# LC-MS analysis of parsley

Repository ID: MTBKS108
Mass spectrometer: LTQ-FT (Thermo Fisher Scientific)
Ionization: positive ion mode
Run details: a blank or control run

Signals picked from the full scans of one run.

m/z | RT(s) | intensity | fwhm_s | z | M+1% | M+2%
425.3061 | 4888 | 4.0e3 | 19 | - | - | -
1105.7116 | 4890 | 6.3e3 | 38 | - | - | -
512.2725 | 4890 | 6.3e3 | 244 | - | - | -
425.2986 | 4892 | 6.4e3 | 74 | - | - | -
253.0857 | 4894 | 1.4e4 | 13 | - | - | -
614.3333 | 4894 | 1.3e4 | 17 | - | - | -
502.6190 | 4901 | 1.2e4 | 23 | - | - | -
789.8179 | 4901 | 8.8e3 | 19 | - | - | -
460.7346 | 4901 | 6.3e3 | 21 | - | - | -
425.2918 | 4901 | 5.9e3 | 28 | - | - | -
394.9080 | 4903 | 7.4e3 | 13 | - | - | -
475.2970 | 4903 | 6.0e3 | 44 | - | - | -
368.5826 | 4903 | 5.4e3 | 13 | - | - | -
552.8690 | 4905 | 1.6e4 | 21 | - | - | -
691.0801 | 4905 | 1.4e4 | 11 | - | - | -
502.6062 | 4905 | 1.0e4 | 13 | - | - | -
789.7975 | 4905 | 8.9e3 | 9 | - | - | -
425.2839 | 4905 | 5.6e3 | 15 | - | - | -
614.2872 | 4907 | 1.3e4 | 13 | - | - | -
552.8609 | 4907 | 1.2e4 | 15 | - | - | -
345.2817 | 4907 | 4.3e3 | 42 | - | - | -
394.9110 | 4909 | 5.6e3 | 6 | - | - | -
342.2536 | 4909 | 5.1e3 | 23 | - | - | -
614.3172 | 4913 | 1.6e4 | 13 | - | - | -
552.8819 | 4913 | 1.3e4 | 38 | - | - | -
324.2068 | 4913 | 1.2e4 | 40 | - | - | -
614.3345 | 4913 | 9.0e3 | 11 | - | - | -
323.2398 | 4913 | 4.1e3 | 15 | - | - | -
1382.1529 | 4915 | 7.8e3 | 11 | - | - | -
1105.7307 | 4915 | 6.5e3 | 32 | - | - | -
328.2745 | 4918 | 5.6e3 | 45 | - | - | -
325.2554 | 4920 | 5.1e3 | 19 | - | - | -
340.3571 | 4920 | 3.9e3 | 17 | - | - | -
253.0858 | 4922 | 1.4e4 | 40 | 1 | 24 | -
376.2875 | 4922 | 4.5e3 | 72 | - | - | -
502.6052 | 4926 | 1.0e4 | 21 | - | - | -
1382.1188 | 4926 | 8.0e3 | 40 | - | - | -
368.5812 | 4926 | 5.8e3 | 38 | - | - | -
430.3889 | 4928 | 6.1e3 | 15 | - | - | -
502.6228 | 4930 | 9.3e3 | 9 | - | - | -
552.8454 | 4935 | 6.6e3 | 34 | - | - | -
921.4095 | 4935 | 4.4e3 | 17 | - | - | -
394.9046 | 4939 | 5.2e3 | 38 | - | - | -
460.7236 | 4941 | 5.3e3 | 27 | - | - | -
325.2555 | 4943 | 4.7e3 | 21 | - | - | -
502.6076 | 4945 | 1.0e4 | 15 | - | - | -
323.2396 | 4945 | 4.5e3 | 13 | - | - | -
343.2662 | 4947 | 7.9e3 | 21 | - | - | -
502.5937 | 4947 | 4.2e3 | 9 | - | - | -
324.2069 | 4949 | 1.0e4 | 36 | - | - | -
328.2745 | 4954 | 6.9e3 | 23 | - | - | -
323.2398 | 4954 | 4.2e3 | 19 | - | - | -
425.2814 | 4954 | 3.9e3 | 15 | - | - | -
789.8303 | 4956 | 7.9e3 | 34 | - | - | -
342.2536 | 4956 | 5.2e3 | 15 | - | - | -
460.7416 | 4956 | 5.0e3 | 23 | - | - | -
492.3232 | 4958 | 4.6e3 | 42 | - | - | -
368.5898 | 4960 | 5.0e3 | 25 | - | - | -
314.0818 | 4962 | 1.0e4 | 8 | - | - | -
614.3217 | 4962 | 9.9e3 | 19 | - | - | -
476.3002 | 4962 | 4.8e3 | 68 | - | - | -
368.5934 | 4964 | 5.0e3 | 38 | - | - | -
316.0788 | 4966 | 9.5e3 | 21 | - | - | -
198.1852 | 4966 | 5.3e3 | 74 | - | - | -
614.3299 | 4966 | 4.9e3 | 19 | - | - | -
502.6349 | 4966 | 4.3e3 | 21 | - | - | -
691.0996 | 4968 | 1.6e4 | 27 | - | - | -
253.0858 | 4968 | 1.4e4 | 21 | - | - | -
502.6211 | 4968 | 9.7e3 | 42 | - | - | -
789.8193 | 4968 | 8.2e3 | 13 | - | - | -
1382.1402 | 4968 | 7.9e3 | 10 | - | - | -
1105.7257 | 4968 | 7.4e3 | 23 | - | - | -
921.4534 | 4968 | 5.7e3 | 40 | - | - | -
691.1136 | 4968 | 4.0e3 | 23 | - | - | -
460.7361 | 4970 | 5.7e3 | 19 | - | - | -
323.2397 | 4970 | 4.2e3 | 23 | - | - | -
314.0820 | 4973 | 1.3e4 | 13 | 1 | 20 | 55
328.2745 | 4973 | 7.7e3 | 21 | - | - | -
691.0819 | 4975 | 1.6e4 | 19 | - | - | -
789.8021 | 4975 | 8.4e3 | 9 | - | - | -
921.4249 | 4975 | 6.4e3 | 13 | - | - | -
345.2817 | 4975 | 4.8e3 | 57 | - | - | -
502.6257 | 4979 | 7.9e3 | 25 | - | - | -
614.2841 | 4981 | 1.4e4 | 15 | - | - | -
552.8583 | 4981 | 1.1e4 | 17 | - | - | -
789.7826 | 4981 | 7.9e3 | 25 | - | - | -
492.3239 | 4981 | 4.4e3 | 34 | - | - | -
394.9022 | 4981 | 4.0e3 | 23 | - | - | -
552.8503 | 4983 | 1.6e4 | 11 | - | - | -
691.0575 | 4983 | 1.4e4 | 13 | - | - | -
502.5931 | 4983 | 1.0e4 | 11 | - | - | -
368.5713 | 4983 | 5.0e3 | 19 | - | - | -
460.7109 | 4983 | 4.9e3 | 6 | - | - | -
394.9097 | 4988 | 7.2e3 | 42 | - | - | -
328.2743 | 4988 | 6.0e3 | 21 | - | - | -
502.6323 | 4990 | 1.0e4 | 10 | - | - | -
789.8348 | 4990 | 8.5e3 | 19 | - | - | -
359.2609 | 4990 | 8.1e3 | 65 | - | - | -
394.9273 | 4990 | 6.5e3 | 15 | - | - | -
425.3021 | 4990 | 5.6e3 | 36 | - | - | -
1382.1667 | 4992 | 7.8e3 | 15 | - | - | -
323.2400 | 4992 | 7.3e3 | 23 | - | - | -
691.0575 | 4994 | 1.1e4 | 15 | - | - | -
614.2868 | 4994 | 6.9e3 | 29 | - | - | -
342.2537 | 4994 | 6.9e3 | 15 | - | - | -
425.2928 | 4996 | 6.1e3 | 38 | - | - | -
413.2323 | 4996 | 4.1e3 | 42 | - | - | -
691.1043 | 4998 | 1.5e4 | 12 | - | - | -
921.4473 | 5000 | 5.9e3 | 29 | - | - | -
343.2660 | 5002 | 7.5e3 | 25 | - | - | -
382.2463 | 5002 | 5.0e3 | 65 | - | - | -
475.2970 | 5004 | 1.4e4 | 129 | - | - | -
789.8012 | 5006 | 8.3e3 | 13 | - | - | -
691.0806 | 5009 | 1.5e4 | 15 | - | - | -
502.6086 | 5009 | 1.1e4 | 15 | - | - | -
394.9077 | 5009 | 7.3e3 | 17 | - | - | -
342.2538 | 5009 | 7.0e3 | 17 | - | - | -
359.2610 | 5009 | 6.5e3 | 109 | - | - | -
425.2864 | 5009 | 6.3e3 | 15 | 1 | 32 | -
460.7242 | 5009 | 5.9e3 | 32 | - | - | -
921.4258 | 5009 | 5.1e3 | 9 | - | - | -
691.0711 | 5011 | 7.7e3 | 17 | - | - | -
198.1852 | 5011 | 6.1e3 | 44 | - | - | -
253.0859 | 5013 | 1.3e4 | 44 | - | - | -
324.2068 | 5013 | 1.0e4 | 21 | 1 | 27 | -
323.2399 | 5013 | 4.7e3 | 17 | - | - | -
394.9212 | 5015 | 7.0e3 | 44 | - | - | -
425.2952 | 5015 | 5.9e3 | 25 | - | - | -
1348.9186 | 5015 | 5.4e3 | 55 | - | - | -
368.5908 | 5015 | 4.8e3 | 30 | - | - | -
345.2817 | 5015 | 4.5e3 | 17 | - | - | -
614.3316 | 5017 | 1.2e4 | 17 | - | - | -
1105.7565 | 5017 | 6.6e3 | 15 | - | - | -
328.2746 | 5019 | 7.2e3 | 57 | - | - | -
552.8895 | 5021 | 1.3e4 | 12 | - | - | -
502.6282 | 5021 | 9.6e3 | 12 | - | - | -
376.2876 | 5021 | 5.9e3 | 65 | - | - | -
368.5963 | 5021 | 5.2e3 | 10 | - | - | -
425.3022 | 5021 | 4.6e3 | 15 | - | - | -
253.0858 | 5023 | 1.4e4 | 17 | 1 | 16 | -
198.1852 | 5025 | 4.3e3 | 26 | - | - | -
324.2069 | 5027 | 1.0e4 | 30 | - | - | -
345.2817 | 5027 | 4.6e3 | 19 | - | - | -
614.3021 | 5030 | 1.4e4 | 11 | - | - | -
368.5816 | 5030 | 6.0e3 | 19 | - | - | -
460.7284 | 5030 | 5.6e3 | 25 | - | - | -
552.8608 | 5032 | 1.6e4 | 9 | - | - | -
691.0716 | 5032 | 1.5e4 | 17 | - | - | -
502.6036 | 5032 | 1.0e4 | 17 | - | - | -
789.7918 | 5032 | 8.7e3 | 17 | - | - | -
394.9034 | 5032 | 6.5e3 | 19 | - | - | -
343.2662 | 5032 | 6.3e3 | 19 | - | - | -
552.8795 | 5036 | 1.4e4 | 13 | - | - | -
253.0858 | 5036 | 1.0e4 | 15 | - | - | -
342.2537 | 5036 | 6.3e3 | 42 | - | - | -
789.8057 | 5040 | 9.5e3 | 21 | - | - | -
691.0532 | 5042 | 1.2e4 | 15 | - | - | -
552.8496 | 5042 | 1.2e4 | 11 | - | - | -
789.8366 | 5047 | 8.1e3 | 17 | - | - | -
552.9059 | 5047 | 6.6e3 | 11 | - | - | -
614.3404 | 5047 | 6.5e3 | 17 | - | - | -
502.6441 | 5047 | 3.9e3 | 36 | - | - | -
502.6293 | 5049 | 8.6e3 | 15 | - | - | -
343.2661 | 5049 | 5.7e3 | 11 | - | - | -
325.2556 | 5049 | 3.9e3 | 38 | - | - | -
475.2971 | 5051 | 6.1e3 | 32 | - | - | -
253.0858 | 5053 | 1.4e4 | 13 | 1 | 20 | -
691.0919 | 5055 | 1.4e4 | 17 | - | - | -
552.8775 | 5055 | 1.3e4 | 17 | - | - | -
323.2399 | 5055 | 4.9e3 | 43 | - | - | -
502.6170 | 5057 | 9.8e3 | 47 | - | - | -
343.2662 | 5057 | 8.6e3 | 41 | - | - | -
460.7335 | 5057 | 5.6e3 | 30 | - | - | -
312.3623 | 5059 | 1.3e4 | 17 | - | - | -
1382.1476 | 5062 | 8.6e3 | 51 | - | - | -
368.5934 | 5062 | 5.7e3 | 36 | - | - | -
425.2983 | 5062 | 5.5e3 | 32 | - | - | -
325.2553 | 5062 | 3.9e3 | 17 | - | - | -
381.2430 | 5064 | 1.4e4 | 110 | - | - | -
502.6229 | 5064 | 1.1e4 | 49 | - | - | -
324.2068 | 5064 | 9.8e3 | 23 | - | - | -
394.9211 | 5064 | 6.3e3 | 38 | - | - | -
253.0858 | 5066 | 1.3e4 | 34 | - | - | -
691.1021 | 5068 | 1.6e4 | 24 | - | - | -
502.6298 | 5068 | 1.1e4 | 15 | - | - | -
394.9227 | 5068 | 7.0e3 | 71 | - | - | -
368.5974 | 5068 | 5.4e3 | 40 | - | - | -
425.3035 | 5068 | 5.3e3 | 15 | - | - | -
345.2818 | 5068 | 4.7e3 | 30 | - | - | -
1105.7333 | 5070 | 7.6e3 | 61 | - | - | -
394.9164 | 5074 | 7.3e3 | 17 | - | - | -
425.2932 | 5074 | 4.7e3 | 38 | - | - | -
368.5912 | 5076 | 5.1e3 | 66 | - | - | -
614.3225 | 5079 | 1.1e4 | 13 | - | - | -
691.0688 | 5083 | 1.6e4 | 11 | - | - | -
789.7873 | 5083 | 8.9e3 | 15 | - | - | -
394.9035 | 5083 | 5.9e3 | 6 | - | - | -
425.2785 | 5083 | 5.6e3 | 11 | - | - | -
323.2398 | 5083 | 4.9e3 | 43 | - | - | -
342.2535 | 5083 | 4.5e3 | 15 | - | - | -
